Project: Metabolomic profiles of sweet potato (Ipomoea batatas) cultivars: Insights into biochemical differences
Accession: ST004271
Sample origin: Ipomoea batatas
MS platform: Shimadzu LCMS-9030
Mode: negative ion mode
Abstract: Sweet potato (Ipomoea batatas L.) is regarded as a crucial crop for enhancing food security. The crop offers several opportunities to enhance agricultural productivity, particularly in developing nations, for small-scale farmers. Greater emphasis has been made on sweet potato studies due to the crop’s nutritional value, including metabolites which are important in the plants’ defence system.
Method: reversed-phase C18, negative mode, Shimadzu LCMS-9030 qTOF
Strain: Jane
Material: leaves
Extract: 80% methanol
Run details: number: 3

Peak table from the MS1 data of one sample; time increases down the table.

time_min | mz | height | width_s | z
7.29 | 323.1899 | 1.0e3 | 5 | -
7.29 | 596.1084 | 1.0e3 | 3 | -
7.29 | 533.2898 | 2.1e3 | 7 | 1
7.29 | 481.7848 | 1.3e3 | 1 | -
7.29 | 475.2632 | 1.2e3 | 6 | -
7.29 | 441.2534 | 2.5e3 | 9 | -
7.29 | 477.3974 | 2.4e3 | 2 | -
7.29 | 435.2428 | 2.3e3 | 7 | -
7.29 | 915.4864 | 2.0e3 | 1 | -
7.29 | 597.1775 | 1.5e3 | 9 | -
7.29 | 476.9773 | 1.1e3 | 1 | -
7.30 | 545.2746 | 3.4e3 | 10 | -
7.30 | 485.2773 | 2.1e3 | 7 | -
7.30 | 559.2002 | 1.1e3 | 9 | -
7.30 | 586.1635 | 2.1e3 | 7 | 1
7.30 | 529.1624 | 2.0e3 | 7 | 1
7.30 | 944.5061 | 1.9e3 | 5 | -
7.30 | 578.2082 | 1.8e3 | 7 | -
7.30 | 481.1800 | 1.7e3 | 1 | -
7.30 | 503.1957 | 1.7e3 | 4 | -
7.30 | 442.2581 | 1.5e3 | 5 | -
7.30 | 596.0418 | 1.2e3 | 2 | -
7.31 | 446.7741 | 3.5e3 | 10 | -
7.31 | 595.4086 | 2.5e3 | 3 | -
7.31 | 585.1553 | 1.7e3 | 5 | -
7.31 | 447.7187 | 1.5e3 | 4 | -
7.31 | 546.2703 | 1.1e3 | 2 | -
7.31 | 447.0360 | 2.6e3 | 7 | -
7.31 | 607.1991 | 2.1e3 | 7 | 1
7.31 | 446.9431 | 1.6e3 | 5 | -
7.31 | 482.8567 | 1.6e3 | 6 | -
7.31 | 482.2211 | 1.5e3 | 1 | -
7.31 | 446.5999 | 3.6e3 | 10 | -
7.31 | 481.9459 | 2.6e3 | 1 | -
7.31 | 447.0019 | 2.3e3 | 9 | -
7.31 | 447.6098 | 2.1e3 | 9 | -
7.31 | 447.5813 | 2.0e3 | 10 | -
7.31 | 482.0472 | 1.6e3 | 2 | -
7.31 | 806.3860 | 1.3e3 | 7 | -
7.31 | 617.2334 | 1.2e3 | 7 | -
7.31 | 448.5130 | 1.1e3 | 6 | -
7.31 | 567.3518 | 1.1e3 | 8 | -
7.32 | 596.4144 | 2.3e3 | 4 | -
7.32 | 482.8870 | 1.7e3 | 7 | 2
7.32 | 901.4642 | 1.0e3 | 5 | -
7.32 | 980.5286 | 1.0e3 | 4 | -
7.32 | 446.6983 | 4.2e3 | 9 | -
7.32 | 446.7463 | 3.6e3 | 10 | -
7.32 | 446.4224 | 3.4e3 | 8 | 2
7.32 | 446.1271 | 3.1e3 | 7 | -
7.32 | 922.5239 | 2.3e3 | 4 | 1
7.32 | 447.6690 | 1.6e3 | 8 | -
7.32 | 481.5416 | 1.6e3 | 6 | -
7.32 | 966.5852 | 1.4e3 | 7 | -
7.32 | 443.5504 | 1.3e3 | 3 | -
7.32 | 447.5245 | 1.3e3 | 10 | -
7.32 | 527.2190 | 1.2e3 | 6 | -
7.33 | 928.5068 | 3.9e3 | 5 | -
7.33 | 481.8637 | 2.3e3 | 3 | -
7.33 | 482.6753 | 2.2e3 | 6 | -
7.33 | 482.7231 | 2.0e3 | 5 | 3
7.33 | 476.2018 | 1.4e3 | 3 | -
7.33 | 483.1291 | 1.3e3 | 6 | -
7.33 | 975.4072 | 1.2e3 | 8 | -
7.33 | 448.0812 | 1.2e3 | 10 | -
7.33 | 567.1365 | 1.0e3 | 14 | -
7.33 | 446.1729 | 4.2e3 | 7 | 2
7.33 | 915.4998 | 4.2e3 | 5 | -
7.33 | 564.1813 | 2.9e3 | 7 | -
7.33 | 985.5063 | 2.8e3 | 5 | -
7.33 | 482.4114 | 2.7e3 | 6 | 3
7.33 | 447.6392 | 2.4e3 | 6 | -
7.33 | 482.8275 | 2.0e3 | 5 | 3
7.33 | 447.4977 | 1.5e3 | 10 | -
7.33 | 482.1033 | 1.5e3 | 2 | -
7.33 | 448.0136 | 1.4e3 | 8 | -
7.33 | 545.3941 | 1.3e3 | 2 | -
7.33 | 445.8534 | 4.3e3 | 6 | -
7.33 | 446.0982 | 3.9e3 | 5 | -
7.33 | 446.3947 | 3.9e3 | 9 | -
7.33 | 446.3215 | 3.1e3 | 10 | -
7.33 | 546.2793 | 2.6e3 | 3 | -
7.33 | 565.1871 | 2.2e3 | 5 | -
7.33 | 446.8677 | 2.1e3 | 10 | 3
7.33 | 555.3996 | 2.0e3 | 1 | -
7.33 | 482.7777 | 1.9e3 | 6 | -
7.33 | 477.3944 | 1.8e3 | 2 | -
7.33 | 447.6936 | 1.7e3 | 8 | -
7.33 | 482.8010 | 1.7e3 | 8 | 1
7.33 | 584.1886 | 1.5e3 | 6 | -
7.33 | 481.6731 | 1.3e3 | 1 | -
7.33 | 482.1534 | 1.2e3 | 4 | -
7.33 | 481.4795 | 1.1e3 | 3 | -
7.33 | 447.7838 | 1.0e3 | 9 | -
7.34 | 445.9011 | 4.3e3 | 9 | -
7.34 | 446.8369 | 2.7e3 | 9 | -
7.34 | 482.1257 | 2.4e3 | 1 | -
7.34 | 555.5360 | 1.9e3 | 1 | -
7.34 | 448.0465 | 1.5e3 | 10 | -
7.34 | 894.4922 | 1.5e3 | 6 | -
7.34 | 482.6202 | 1.4e3 | 6 | 3
7.34 | 216.8539 | 1.3e3 | 5 | -
7.34 | 483.1953 | 1.2e3 | 6 | -
7.34 | 543.2144 | 3.6e3 | 10 | 1
7.34 | 445.6038 | 3.5e3 | 8 | -
7.34 | 278.2210 | 3.3e3 | 8 | 1
7.34 | 445.6212 | 3.2e3 | 9 | -
7.34 | 533.1621 | 3.0e3 | 7 | -
7.34 | 579.4140 | 2.9e3 | 2 | -
7.34 | 482.3567 | 2.2e3 | 5 | -
7.34 | 965.5314 | 2.1e3 | 5 | -
7.34 | 482.5653 | 1.9e3 | 6 | 2
7.34 | 481.6389 | 1.7e3 | 2 | -
7.34 | 929.5109 | 1.5e3 | 4 | -
7.34 | 481.5845 | 1.5e3 | 5 | 3
7.34 | 448.1149 | 1.4e3 | 10 | -
7.34 | 549.1619 | 1.2e3 | 10 | -
7.34 | 961.3648 | 1.1e3 | 11 | -
7.35 | 446.3463 | 3.9e3 | 10 | -
7.35 | 446.7219 | 3.4e3 | 11 | -
7.35 | 446.5471 | 2.5e3 | 10 | -
7.35 | 556.0921 | 2.5e3 | 2 | -
7.35 | 600.1587 | 2.5e3 | 8 | -
7.35 | 595.4181 | 2.2e3 | 2 | -
7.35 | 481.6908 | 1.6e3 | 4 | 2
7.35 | 482.9215 | 1.6e3 | 8 | -
7.35 | 482.7037 | 1.6e3 | 5 | -
7.35 | 853.4667 | 1.5e3 | 6 | -
7.35 | 481.6570 | 1.4e3 | 3 | -
7.35 | 482.5154 | 1.3e3 | 4 | -
7.35 | 245.0433 | 1.2e3 | 8 | -
7.35 | 482.3879 | 3.4e3 | 5 | -
7.35 | 447.0998 | 2.7e3 | 6 | -
7.35 | 974.4045 | 2.3e3 | 7 | -
7.35 | 447.1735 | 2.0e3 | 10 | 1
7.35 | 446.8953 | 2.0e3 | 8 | -
7.35 | 482.6458 | 1.6e3 | 8 | -
7.35 | 986.5094 | 1.6e3 | 4 | -
7.35 | 482.4422 | 1.5e3 | 3 | -
7.35 | 482.5941 | 1.5e3 | 6 | -
7.35 | 447.9828 | 1.2e3 | 7 | -
7.35 | 481.8173 | 1.2e3 | 5 | -
7.36 | 546.2704 | 1.8e3 | 2 | -
7.36 | 555.9913 | 1.8e3 | 2 | -
7.36 | 916.5050 | 1.6e3 | 6 | -
7.36 | 481.8499 | 1.5e3 | 4 | 3
7.36 | 482.2030 | 1.4e3 | 4 | 3
7.36 | 481.8815 | 1.2e3 | 4 | -
7.36 | 446.6276 | 3.5e3 | 9 | -
7.36 | 476.3855 | 2.1e3 | 7 | -
7.36 | 481.6089 | 1.5e3 | 3 | -
7.36 | 278.1581 | 3.6e3 | 9 | -
7.36 | 476.3967 | 3.6e3 | 3 | -
7.36 | 446.4686 | 1.9e3 | 9 | -
7.36 | 446.9714 | 1.8e3 | 8 | -
7.36 | 561.1598 | 1.5e3 | 10 | -
7.36 | 602.1556 | 1.1e3 | 8 | -
7.36 | 601.1602 | 1.1e3 | 8 | -
7.36 | 567.1365 | 1.0e3 | 14 | -
7.37 | 446.8036 | 3.1e3 | 10 | -
7.37 | 556.9173 | 4.2e3 | 9 | -
7.37 | 555.8378 | 2.8e3 | 2 | -
7.37 | 565.1390 | 2.7e3 | 14 | -
7.37 | 481.1464 | 1.1e3 | 4 | -
7.38 | 566.1351 | 2.9e3 | 17 | -
7.38 | 557.8617 | 2.6e3 | 3 | -
7.38 | 481.5968 | 2.0e3 | 2 | -
7.38 | 483.3624 | 1.4e3 | 7 | -
7.38 | 551.2532 | 1.2e3 | 3 | -
7.38 | 558.8399 | 1.0e3 | 10 | -
7.38 | 481.8748 | 1.7e3 | 1 | -
7.38 | 557.7409 | 1.7e3 | 3 | 3
7.39 | 556.5798 | 2.7e3 | 7 | 1
7.39 | 481.8420 | 2.0e3 | 3 | -
7.39 | 447.1230 | 1.8e3 | 4 | -
7.39 | 481.7564 | 1.7e3 | 4 | -
7.39 | 481.6627 | 1.6e3 | 2 | 2
7.39 | 595.4000 | 1.2e3 | 2 | -
7.39 | 570.1014 | 1.1e3 | 16 | -
7.39 | 556.7768 | 3.4e3 | 10 | -
7.39 | 481.7302 | 2.1e3 | 4 | -
7.39 | 558.4606 | 1.6e3 | 12 | -
7.39 | 481.6294 | 1.5e3 | 1 | -
7.39 | 562.1538 | 1.2e3 | 2 | -
7.39 | 558.9449 | 1.2e3 | 10 | 2
7.40 | 557.0346 | 3.8e3 | 13 | 3
7.40 | 556.8881 | 3.8e3 | 12 | -
7.40 | 557.7779 | 2.2e3 | 8 | -
7.40 | 989.5349 | 1.4e3 | 6 | -
7.40 | 646.0902 | 1.3e3 | 6 | -
7.40 | 558.1610 | 1.2e3 | 7 | 3
7.40 | 556.8078 | 3.9e3 | 13 | 3
7.40 | 555.8481 | 3.5e3 | 2 | -
7.40 | 558.0296 | 2.6e3 | 7 | 2
7.40 | 545.3066 | 2.4e3 | 5 | -
7.40 | 481.8991 | 2.4e3 | 8 | -
7.41 | 555.6947 | 4.2e3 | 7 | -
7.41 | 445.5770 | 4.1e3 | 11 | -
7.41 | 556.2472 | 4.0e3 | 7 | -
7.41 | 556.9435 | 3.9e3 | 13 | -
